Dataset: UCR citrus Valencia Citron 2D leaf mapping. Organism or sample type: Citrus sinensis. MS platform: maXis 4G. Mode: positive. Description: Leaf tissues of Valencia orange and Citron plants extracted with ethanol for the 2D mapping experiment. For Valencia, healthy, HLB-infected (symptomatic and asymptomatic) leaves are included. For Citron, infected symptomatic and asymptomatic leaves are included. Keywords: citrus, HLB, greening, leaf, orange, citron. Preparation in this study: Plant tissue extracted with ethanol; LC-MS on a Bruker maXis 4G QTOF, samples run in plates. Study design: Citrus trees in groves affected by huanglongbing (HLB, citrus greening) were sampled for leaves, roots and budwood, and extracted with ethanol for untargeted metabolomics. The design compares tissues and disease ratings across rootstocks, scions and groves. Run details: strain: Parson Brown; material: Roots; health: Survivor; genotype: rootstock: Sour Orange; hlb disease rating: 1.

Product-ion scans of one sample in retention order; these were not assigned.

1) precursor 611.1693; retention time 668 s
149.042:8 223.062:33 225.043:47 284.825:11 285.010:41 286.011:26 287.010:9 299.057:18 355.069:100 356.070:15 357.067:13 359.033:15 371.099:79 372.102:32 373.087:10 429.092:10 430.099:8 445.122:11

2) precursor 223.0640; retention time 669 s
139.946:27 159.949:39 176.004:43 181.133:25 196.971:39 200.946:25 200.968:44 201.974:21 206.894:45 211.886:16 223.063:100

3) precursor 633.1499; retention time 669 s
223.063:2 224.061:2 225.061:1 285.005:2 299.059:3 300.061:1 301.061:3 310.103:2 356.075:1 357.068:2 361.032:1 371.103:4 372.100:2 373.094:3 374.097:3 447.116:1 589.274:2 633.150:100

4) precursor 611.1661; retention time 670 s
149.043:21 167.054:22 169.043:23 213.166:15 223.059:34 225.044:25 229.000:19 267.003:17 285.010:65 286.012:30 299.060:41 355.072:84 356.076:23 357.066:25 371.102:100 372.105:43 373.065:15 429.092:17

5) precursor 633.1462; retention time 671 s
87.043:7 204.131:4 223.063:4 225.078:5 288.021:5 338.099:10 371.100:5 372.108:10 373.099:13 389.264:4 432.289:4 447.127:7 553.447:4 553.693:5 568.775:5 586.112:5 589.273:6 633.151:100

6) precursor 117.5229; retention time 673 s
76.931:27 94.941:100 115.968:44

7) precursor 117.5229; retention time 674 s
76.933:89 85.033:100

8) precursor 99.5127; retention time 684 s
83.987:15 87.922:14 88.006:5 97.008:100 98.006:15

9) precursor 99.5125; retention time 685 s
88.004:46 92.952:17 97.009:100 98.008:37

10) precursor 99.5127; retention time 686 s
83.024:47 97.010:100 97.067:67 99.513:92

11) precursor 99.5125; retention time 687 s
82.066:20 88.003:45 89.084:23 97.009:100 98.005:39

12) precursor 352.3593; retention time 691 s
100.075:58 174.991:58 193.159:58 216.100:91 263.132:79 277.837:79 280.347:79 291.156:100 306.875:85 310.969:61 312.390:58 315.188:52 330.891:88 348.818:73

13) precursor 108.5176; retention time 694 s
86.504:16 98.004:20 98.517:44 99.012:27 108.517:100

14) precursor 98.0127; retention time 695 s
88.005:100 98.014:97

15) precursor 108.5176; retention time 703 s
95.509:59 98.015:95 98.511:87 100.014:100

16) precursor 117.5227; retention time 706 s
77.932:79 93.948:100 104.934:75

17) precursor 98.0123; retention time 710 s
78.997:100 98.012:62

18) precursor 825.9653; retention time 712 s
88.048:15 182.992:10 185.074:11 240.925:14 349.137:15 368.013:10 412.973:11 429.972:10 467.003:16 488.151:10 543.952:10 581.911:10 644.325:10 659.516:13 690.007:12 710.712:10 739.347:10 825.965:100

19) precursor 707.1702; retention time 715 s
121.032:2 166.093:2 223.065:3 225.049:2 299.059:5 300.066:3 302.059:2 355.064:3 357.069:3 371.103:5 372.095:5 373.105:6 375.097:2 432.092:2 446.122:4 447.119:3 704.220:2 707.169:100

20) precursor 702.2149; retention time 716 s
223.028:20 223.063:69 225.045:52 262.252:23 281.051:30 297.079:31 299.063:50 300.068:25 355.067:91 359.028:33 371.100:100 373.097:34 429.087:33 445.120:32 633.240:32 681.554:33 698.466:29 699.474:20

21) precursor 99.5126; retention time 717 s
83.085:7 88.005:13 89.000:10 92.948:8 97.011:100 98.009:10

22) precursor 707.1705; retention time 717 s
108.085:12 184.081:10 184.887:14 203.184:9 229.151:20 233.999:10 276.265:8 299.096:8 340.816:9 371.095:21 429.100:8 447.118:10 482.679:8 617.667:11 659.361:9 662.627:12 705.242:10 707.165:100

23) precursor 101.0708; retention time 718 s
79.996:5 98.006:15 99.004:13 101.071:100

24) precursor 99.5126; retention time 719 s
88.004:23 92.003:7 97.010:100 97.053:8 98.005:18

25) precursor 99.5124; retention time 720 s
74.937:8 83.085:6 88.001:15 88.025:10 91.008:7 95.944:9 97.009:100

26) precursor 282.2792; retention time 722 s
85.098:10 148.934:13 165.145:13 184.888:10 210.886:13 215.888:13 220.869:13 233.894:18 238.136:13 238.878:21 240.263:13 243.895:12 258.178:13 258.900:19 260.074:12 261.881:15 279.901:30 282.276:100

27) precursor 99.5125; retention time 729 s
88.003:100 92.948:26 97.007:78

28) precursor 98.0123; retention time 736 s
74.936:100

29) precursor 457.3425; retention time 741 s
98.983:32 101.072:11 107.959:8 184.885:18 212.983:8 233.094:15 272.974:8 300.028:9 323.818:12 345.215:36 346.221:15 393.746:10 413.804:9 414.745:8 421.178:8 435.782:10 454.921:10 457.347:100

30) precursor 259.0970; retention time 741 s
135.972:10 162.013:10 172.081:9 177.055:19 189.053:19 199.082:11 201.052:14 207.063:9 217.048:42 221.083:10 227.073:11 229.049:26 230.055:17 232.110:22 235.888:10 243.099:15 257.245:9 259.093:100

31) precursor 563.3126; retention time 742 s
294.925:5 327.297:7 349.910:6 352.801:5 354.789:5 394.250:5 403.156:12 403.190:49 404.198:20 421.180:7 426.942:6 469.836:5 492.740:7 521.318:5 560.405:7 561.323:8 561.537:6 563.311:100

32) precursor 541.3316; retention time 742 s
162.916:9 184.885:7 189.056:10 257.128:7 269.086:12 277.174:10 313.146:9 324.980:7 325.150:9 339.160:14 351.158:10 369.197:7 381.207:100 382.215:21 475.967:6 520.493:8 538.292:20 541.328:64

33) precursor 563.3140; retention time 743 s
80.948:21 90.977:12 120.052:12 150.058:14 225.115:14 232.116:14 342.779:14 403.184:14 408.720:13 494.846:16 496.157:15 498.669:12 498.873:13 514.730:13 554.258:21 560.526:29 561.338:13 563.319:100

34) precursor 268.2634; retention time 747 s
83.085:7 158.960:9 170.113:13 198.149:16 203.969:7 226.254:9 228.225:17 239.915:7 268.264:100

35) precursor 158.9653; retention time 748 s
90.957:14 90.976:100 94.944:9 104.986:6 115.964:12 116.078:8 119.961:13 128.053:7 135.977:7

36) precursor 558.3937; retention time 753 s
81.067:10 101.073:14 121.026:24 122.058:10 150.058:23 166.050:49 190.899:18 234.113:11 237.860:11 328.192:35 329.191:16 342.767:14 347.431:11 396.254:100 397.268:22 555.545:12 555.653:20 558.398:74

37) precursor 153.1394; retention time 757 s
96.083:8 115.969:13 124.067:6 127.083:9 135.923:6 136.091:14 153.137:100

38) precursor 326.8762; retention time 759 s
90.975:29 133.976:19 158.965:20 161.004:12 181.058:12 230.850:12 233.908:24 238.892:16 253.912:13 261.896:100 262.895:22 263.892:18 275.919:13 279.906:33 280.907:19 281.900:23 284.909:33 325.341:15

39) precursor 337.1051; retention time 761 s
180.920:2 188.880:2 190.906:2 195.103:2 196.097:3 200.863:5 200.924:2 228.080:3 270.856:3 272.240:2 290.014:3 291.238:2 301.889:2 313.872:2 324.221:2 329.888:2 335.189:4 337.105:100

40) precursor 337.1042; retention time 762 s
81.070:9 83.087:8 101.069:9 114.088:6 151.152:5 160.078:8 164.907:7 184.882:6 238.064:5 281.693:8 288.897:6 308.903:8 318.989:5 321.128:4 326.914:9 337.103:100

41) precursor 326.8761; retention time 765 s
90.977:26 99.090:15 158.962:13 228.896:24 233.899:23 235.890:19 240.877:18 261.894:100 263.886:24 279.913:50 280.902:13 281.914:20 283.290:13 284.814:16 284.916:16 285.116:14 297.111:13 300.104:13

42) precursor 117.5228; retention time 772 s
76.933:100 79.951:33 94.950:63 112.951:43

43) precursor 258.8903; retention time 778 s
90.976:100 164.070:60 174.031:35 177.064:40 199.069:47 201.084:33 203.029:44 205.029:51 207.175:46 220.877:40 222.224:42 229.049:65 230.887:44 240.198:39 243.093:54 244.177:46 257.026:42 257.133:56

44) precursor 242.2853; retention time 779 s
111.046:14 115.962:13 116.971:11 117.960:12 131.043:12 175.953:15 176.961:15 178.964:13 189.055:39 192.864:12 198.095:11 201.065:12 201.119:13 201.979:12 207.066:12 210.889:23 218.999:11 242.287:100

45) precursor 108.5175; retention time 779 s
98.008:100

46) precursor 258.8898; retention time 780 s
90.975:100 120.083:47 125.135:49 128.061:39 134.073:69 158.066:43 162.107:63 188.041:41 190.974:51 202.029:45 205.042:51 215.073:53 222.173:57 227.066:45 228.856:43 229.042:41 230.065:55 240.280:51

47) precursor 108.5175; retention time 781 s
79.003:53 98.014:100 101.010:53

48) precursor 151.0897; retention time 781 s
82.945:28 107.059:16 108.900:11 109.077:42 110.074:17 110.086:30 133.973:13 134.071:16 136.086:18 151.089:100

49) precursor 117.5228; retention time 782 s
76.932:100 101.038:59

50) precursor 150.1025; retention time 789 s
80.930:5 80.951:10 94.069:13 109.076:6 121.081:9 133.079:13 133.927:9 134.059:6 150.105:100

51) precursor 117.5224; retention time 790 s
76.930:100 98.934:84 103.994:80

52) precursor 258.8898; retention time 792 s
90.976:100 119.958:15 133.061:19 140.960:18 157.066:11 169.103:14 175.955:15 179.177:14 184.097:10 190.901:11 203.068:10 217.043:13 233.899:11 241.150:11 243.104:18 243.154:14 257.139:13 257.172:14

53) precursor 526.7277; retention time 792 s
166.088:9 187.012:10 190.874:9 190.902:100 191.901:36 192.902:15 208.909:24 226.946:33 298.864:19 342.765:13 358.817:18 470.687:9 482.728:11 483.002:10 523.655:14 524.292:13 524.442:9 524.841:9

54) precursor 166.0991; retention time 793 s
109.055:4 110.051:3 120.978:6 124.086:20 125.068:5 125.089:11 125.991:4 133.976:5 136.924:6 146.910:4 148.089:9 149.085:12 150.051:7 151.014:7 163.825:4 166.100:100

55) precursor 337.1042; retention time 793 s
101.097:4 113.132:6 158.961:9 167.923:8 200.924:6 200.951:7 213.014:7 232.933:9 238.106:5 269.871:4 279.081:4 288.870:6 296.145:10 296.337:3 298.982:6 299.092:6 335.215:6 337.106:100

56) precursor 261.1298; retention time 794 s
90.978:24 96.080:9 178.054:8 184.869:9 185.068:12 202.083:10 205.049:10 210.887:12 210.927:11 219.096:10 219.126:11 230.878:10 233.897:8 242.140:12 244.069:13 256.888:8 259.101:13 261.129:100

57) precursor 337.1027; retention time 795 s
82.946:7 153.070:5 165.052:5 191.913:4 200.859:4 236.193:6 252.865:4 252.989:4 265.246:7 275.125:6 295.337:5 323.191:6 335.290:7 337.105:100

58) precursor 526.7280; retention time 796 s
90.977:11 107.968:17 117.093:12 133.088:15 140.904:11 190.901:100 200.189:11 208.888:13 208.911:20 294.942:14 388.854:11 392.897:11 400.809:11 412.755:11 467.669:11 523.590:11 524.352:13 525.221:12

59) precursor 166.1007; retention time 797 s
84.040:7 97.102:8 116.972:10 124.028:5 124.087:60 125.084:4 125.091:6 139.061:8 148.088:6 149.061:6 166.099:100

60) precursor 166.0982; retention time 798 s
83.058:7 109.101:6 122.082:5 124.085:26 124.115:6 125.025:6 125.091:22 126.026:5 126.064:8 127.082:5 148.037:3 148.091:9 149.072:8 166.100:100

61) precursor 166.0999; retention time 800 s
96.063:5 108.903:3 123.057:7 124.086:35 125.081:11 126.064:7 126.085:16 148.085:11 149.076:5 150.072:7 166.100:100

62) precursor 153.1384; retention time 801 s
94.903:6 95.058:8 109.076:8 111.051:12 111.068:22 115.963:14 124.101:13 131.101:5 135.057:10 153.140:100

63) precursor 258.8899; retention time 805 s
90.974:100 131.995:23 171.080:19 176.138:16 190.115:25 190.885:16 191.025:26 206.097:24 215.033:20 215.073:30 215.129:18 217.056:20 243.065:19 244.067:23 247.914:24 253.903:27 257.140:23 257.173:24

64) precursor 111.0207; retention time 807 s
88.006:28 92.009:9 97.009:99 97.133:5 98.006:25 100.013:23 101.008:5 106.015:100 109.018:36 111.020:6

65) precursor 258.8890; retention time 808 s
80.944:21 90.976:100 132.983:11 158.962:9 174.070:15 177.053:8 184.881:8 190.901:10 190.972:10 192.881:12 203.132:10 214.058:9 228.076:9 229.041:9 230.161:9 249.913:9 257.029:9 257.262:18

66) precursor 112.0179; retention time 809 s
88.004:11 89.003:14 93.998:6 97.009:100 98.007:25 100.014:6 102.956:4 106.016:64 107.013:54 109.017:28 110.014:11

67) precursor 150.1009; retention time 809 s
80.941:6 107.084:7 110.076:16 134.072:10 135.090:5 150.102:100

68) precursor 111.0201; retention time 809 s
88.005:20 89.004:6 97.009:100 98.008:15 100.014:15 106.015:65 107.014:8 108.144:9 108.963:9 109.017:15 111.016:23

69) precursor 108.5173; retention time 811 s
80.940:86 98.949:100

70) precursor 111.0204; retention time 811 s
88.007:22 97.010:100 98.005:14 100.012:9 100.026:7 106.014:20 107.015:11 108.980:5 109.019:25

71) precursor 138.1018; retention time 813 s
97.058:5 110.071:7 111.130:5 112.073:8 123.079:11 138.101:100

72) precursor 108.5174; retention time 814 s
107.967:67 108.080:100 108.519:87 108.895:14

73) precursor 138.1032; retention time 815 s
98.061:6 110.072:5 116.959:6 123.068:5 138.101:100

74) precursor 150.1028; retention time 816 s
82.948:10 83.059:5 91.053:6 92.050:8 109.074:4 118.963:4 134.020:10 134.071:11 150.101:100
